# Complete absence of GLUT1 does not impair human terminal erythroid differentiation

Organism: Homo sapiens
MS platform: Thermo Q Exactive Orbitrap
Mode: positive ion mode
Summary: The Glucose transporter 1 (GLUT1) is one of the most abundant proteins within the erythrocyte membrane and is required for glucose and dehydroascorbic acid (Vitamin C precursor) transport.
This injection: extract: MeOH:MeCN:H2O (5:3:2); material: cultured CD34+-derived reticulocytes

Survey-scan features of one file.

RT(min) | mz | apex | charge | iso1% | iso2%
0.04 | 101.0120 | 1.0e4 | - | - | -
0.08 | 115.9644 | 1.4e5 | - | - | -
0.08 | 119.0857 | 6.8e3 | - | - | -
0.09 | 90.0090 | 1.9e4 | - | - | -
0.09 | 183.9618 | 8.9e3 | - | - | -
0.09 | 103.0506 | 7.4e3 | - | - | -
0.09 | 254.9488 | 6.9e3 | - | - | -
0.09 | 112.0397 | 6.8e3 | - | - | -
0.10 | 362.9846 | 8.3e3 | - | - | -
0.10 | 186.1851 | 8.2e3 | - | - | -
0.10 | 181.1222 | 7.4e3 | - | - | -
0.10 | 307.2115 | 7.0e3 | - | - | -
0.11 | 195.1008 | 1.2e4 | - | - | -
0.11 | 113.9407 | 7.5e3 | - | - | -
0.11 | 193.1224 | 6.8e3 | - | - | -
0.12 | 97.0099 | 1.4e4 | - | - | -
0.12 | 704.2108 | 9.3e3 | - | - | -
0.12 | 429.0882 | 8.7e3 | - | - | -
0.12 | 86.5063 | 7.9e3 | - | - | -
0.12 | 152.0472 | 6.9e3 | - | - | -
0.14 | 110.1049 | 6.0e3 | - | - | -
0.15 | 182.1175 | 8.7e3 | - | - | -
0.16 | 139.0501 | 9.8e3 | - | - | -
0.16 | 88.1128 | 8.2e3 | - | - | -
0.17 | 165.0910 | 8.0e3 | - | - | -
0.18 | 197.1535 | 1.0e4 | - | - | -
0.18 | 225.0155 | 7.1e3 | - | - | -
0.19 | 90.0089 | 1.7e4 | - | - | -
0.20 | 66.4916 | 6.7e3 | - | - | -
0.20 | 109.0227 | 9.7e3 | - | - | -
0.20 | 269.2472 | 8.6e3 | - | - | -
0.20 | 556.1723 | 7.1e3 | - | - | -
0.21 | 259.1115 | 8.7e3 | - | - | -
0.21 | 181.1222 | 7.0e3 | - | - | -
0.21 | 152.9623 | 6.9e3 | - | - | -
0.23 | 149.9527 | 2.6e4 | - | - | -
0.23 | 289.2009 | 9.0e3 | - | - | -
0.23 | 129.0530 | 8.8e3 | - | - | -
0.23 | 70.0741 | 8.5e3 | - | - | -
0.24 | 97.0100 | 1.4e4 | - | - | -
0.24 | 155.0702 | 8.7e3 | - | - | -
0.25 | 760.2193 | 8.6e3 | - | - | -
0.25 | 182.1175 | 8.2e3 | - | - | -
0.25 | 117.0912 | 7.3e3 | - | - | -
0.26 | 121.0287 | 8.4e3 | - | - | -
0.26 | 97.9918 | 7.5e3 | - | - | -
0.26 | 90.0088 | 1.7e4 | - | - | -
0.26 | 113.9407 | 8.2e3 | - | - | -
0.28 | 195.1013 | 1.1e4 | - | - | -
0.28 | 185.9840 | 7.6e3 | - | - | -
0.29 | 151.9496 | 1.5e4 | - | - | -
0.29 | 160.9723 | 9.4e3 | - | - | -
0.29 | 324.2166 | 7.7e3 | - | - | -
0.30 | 90.0088 | 1.4e4 | - | - | -
0.32 | 111.1172 | 1.2e4 | - | - | -
0.32 | 611.1847 | 7.9e3 | - | - | -
0.33 | 97.0096 | 9.3e3 | - | - | -
0.33 | 110.1049 | 7.6e3 | - | - | -
0.33 | 704.2106 | 7.2e3 | - | - | -
0.34 | 70.5151 | 1.2e4 | - | - | -
0.34 | 238.1295 | 1.0e4 | - | - | -
0.34 | 119.0857 | 9.0e3 | - | - | -
0.34 | 153.9483 | 8.4e3 | - | - | -
0.34 | 84.0895 | 8.1e3 | - | - | -
0.35 | 156.9824 | 8.8e3 | - | - | -
0.35 | 88.5038 | 7.4e3 | - | - | -
0.36 | 90.0089 | 1.4e4 | - | - | -
0.36 | 195.1004 | 9.0e3 | - | - | -
0.36 | 225.0156 | 8.7e3 | - | - | -
0.36 | 79.0550 | 8.2e3 | - | - | -
0.36 | 129.0523 | 7.8e3 | - | - | -
0.36 | 142.0863 | 7.6e3 | - | - | -
0.36 | 538.1624 | 7.5e3 | - | - | -
0.37 | 596.1360 | 8.4e3 | - | - | -
0.37 | 160.9723 | 8.3e3 | - | - | -
0.37 | 141.0657 | 7.8e3 | - | - | -
0.37 | 179.1067 | 7.3e3 | - | - | -
0.37 | 307.2115 | 7.0e3 | - | - | -
0.38 | 182.1175 | 8.6e3 | - | - | -
0.39 | 362.9847 | 8.5e3 | - | - | -
0.39 | 152.0472 | 8.5e3 | - | - | -
0.40 | 82.9456 | 8.9e3 | - | - | -
0.41 | 313.2732 | 1.1e4 | - | - | -
0.43 | 138.0661 | 8.5e3 | - | - | -
0.45 | 119.0818 | 9.1e3 | - | - | -
0.45 | 204.0865 | 9.0e3 | - | - | -
0.45 | 156.9745 | 8.5e3 | - | - | -
0.46 | 97.0093 | 9.5e3 | - | - | -
0.46 | 156.9823 | 7.9e3 | - | - | -
0.46 | 103.0394 | 9.1e3 | - | - | -
0.46 | 166.9429 | 7.1e3 | - | - | -
0.47 | 103.0506 | 8.4e3 | - | - | -
0.47 | 207.0322 | 8.1e3 | - | - | -
0.47 | 91.0281 | 7.2e3 | - | - | -
0.47 | 110.1049 | 6.7e3 | - | - | -
0.48 | 141.0657 | 8.1e3 | - | - | -
0.49 | 90.0087 | 1.4e4 | - | - | -
0.49 | 97.0100 | 8.9e3 | - | - | -
0.49 | 88.1127 | 7.2e3 | - | - | -
0.49 | 129.0547 | 6.9e3 | - | - | -
0.50 | 164.9204 | 1.3e4 | - | - | -
0.50 | 555.1759 | 1.0e4 | - | - | -
0.51 | 295.1185 | 5.7e4 | - | - | -
0.51 | 297.1152 | 3.9e4 | - | - | -
0.51 | 150.0444 | 8.5e3 | - | - | -
0.51 | 630.1917 | 6.2e3 | - | - | -
0.52 | 131.9678 | 8.3e3 | - | - | -
0.52 | 329.0951 | 3.5e4 | - | - | -
0.52 | 331.0924 | 2.3e4 | - | - | -
0.52 | 258.8859 | 9.6e3 | - | - | -
0.53 | 293.1185 | 7.4e4 | - | - | -
0.53 | 303.1473 | 6.2e4 | - | - | -
0.53 | 256.1339 | 3.7e4 | - | - | -
0.53 | 287.1749 | 2.0e4 | - | - | -
0.53 | 213.1846 | 1.1e4 | - | - | -
0.53 | 429.0881 | 1.1e4 | - | - | -
0.53 | 217.2385 | 1.1e4 | - | - | -
0.53 | 102.6172 | 1.2e5 | - | - | -
0.53 | 186.1962 | 8.0e4 | - | - | -
0.53 | 168.1469 | 5.8e4 | - | - | -
0.53 | 246.0895 | 2.9e4 | - | - | -
0.53 | 90.0090 | 2.8e4 | - | - | -
0.53 | 195.1014 | 1.9e4 | - | - | -
0.53 | 238.1070 | 1.1e4 | - | - | -
0.54 | 71.5755 | 1.2e5 | - | - | -
0.54 | 80.0886 | 4.1e4 | - | - | -
0.55 | 71.5302 | 2.2e5 | - | - | -
0.55 | 271.1974 | 1.4e5 | - | - | -
0.55 | 70.0659 | 9.9e4 | - | - | -
0.55 | 94.5457 | 8.2e4 | - | - | -
0.55 | 75.0924 | 7.7e4 | - | - | -
0.55 | 307.6526 | 6.0e4 | - | - | -
0.55 | 261.1687 | 4.0e4 | - | - | -
0.55 | 205.4378 | 3.4e4 | - | - | -
0.55 | 214.1398 | 9.9e4 | - | - | -
0.55 | 65.0738 | 6.7e4 | - | - | -
0.55 | 78.0815 | 6.0e4 | - | - | -
0.55 | 127.0963 | 5.9e4 | - | - | -
0.55 | 165.1127 | 4.0e4 | - | - | -
0.55 | 234.1808 | 3.9e4 | - | - | -
0.56 | 241.9992 | 2.6e5 | 1 | 23 | 31
0.56 | 132.0767 | 2.3e5 | - | - | -
0.56 | 123.0792 | 2.3e5 | - | - | -
0.56 | 95.0444 | 2.0e5 | - | - | -
0.56 | 263.1464 | 2.0e5 | 2 | 23 | -
0.56 | 200.9726 | 2.0e5 | 1 | 17 | 21
0.56 | 71.5315 | 1.7e5 | - | - | -
0.56 | 94.5463 | 1.6e5 | - | - | -
0.56 | 68.9830 | 1.4e5 | - | - | -
0.56 | 86.9933 | 1.4e5 | - | - | -
0.56 | 188.1153 | 1.3e5 | - | - | -
0.56 | 172.1806 | 1.3e5 | - | - | -
0.56 | 141.0063 | 1.2e5 | - | - | -
0.56 | 90.5075 | 1.1e5 | - | - | -
0.56 | 117.9907 | 9.7e4 | - | - | -
0.56 | 218.9834 | 9.2e4 | - | - | -
0.56 | 124.0244 | 7.2e4 | - | - | -
0.56 | 89.5455 | 6.6e4 | - | - | -
0.56 | 183.1489 | 6.5e4 | - | - | -
0.56 | 159.0137 | 6.3e4 | - | - | -
0.56 | 91.5052 | 6.1e4 | - | - | -
0.56 | 150.0989 | 5.9e4 | - | - | -
0.56 | 265.0151 | 5.6e4 | - | - | -
0.56 | 91.0147 | 5.5e4 | - | - | -
0.56 | 75.0330 | 5.1e4 | - | - | -
0.56 | 118.0351 | 4.9e4 | - | - | -
0.56 | 244.9464 | 4.9e4 | - | - | -
0.56 | 142.0348 | 4.8e4 | - | - | -
0.56 | 94.5921 | 4.7e4 | - | - | -
0.56 | 179.9904 | 4.4e4 | - | - | -
0.56 | 144.9568 | 4.2e4 | - | - | -
0.56 | 91.0064 | 4.1e4 | - | - | -
0.56 | 184.9601 | 3.9e4 | - | - | -
0.56 | 156.0140 | 3.7e4 | - | - | -
0.56 | 178.6181 | 3.7e4 | - | - | -
0.56 | 136.0242 | 3.6e4 | - | - | -
0.56 | 258.1445 | 3.5e4 | - | - | -
0.56 | 229.0986 | 3.3e4 | - | - | -
0.56 | 91.5429 | 3.2e4 | - | - | -
0.56 | 119.9878 | 3.2e4 | - | - | -
0.56 | 65.0120 | 2.9e4 | - | - | -
0.56 | 100.5920 | 2.9e4 | - | - | -
0.56 | 105.0037 | 2.9e4 | - | - | -
0.56 | 227.9442 | 2.9e4 | - | - | -
0.56 | 179.9809 | 2.3e4 | - | - | -
0.56 | 232.9225 | 2.2e4 | - | - | -
0.57 | 243.6495 | 1.7e5 | 2 | 20 | -
0.57 | 305.1477 | 1.2e5 | - | - | -
0.57 | 255.9385 | 6.1e4 | - | - | -
0.57 | 268.9599 | 6.0e4 | - | - | -
0.57 | 89.1079 | 5.7e4 | - | - | -
0.57 | 98.0969 | 5.5e4 | - | - | -
0.57 | 162.4407 | 4.9e4 | - | - | -
0.57 | 187.6232 | 4.4e4 | - | - | -
0.57 | 66.0197 | 4.3e4 | - | - | -
0.57 | 80.0351 | 4.2e4 | - | - | -
0.57 | 193.1083 | 3.5e4 | - | - | -
0.57 | 115.1232 | 3.3e4 | - | - | -
0.57 | 221.1239 | 3.2e4 | - | - | -
0.57 | 129.5760 | 2.9e4 | - | - | -
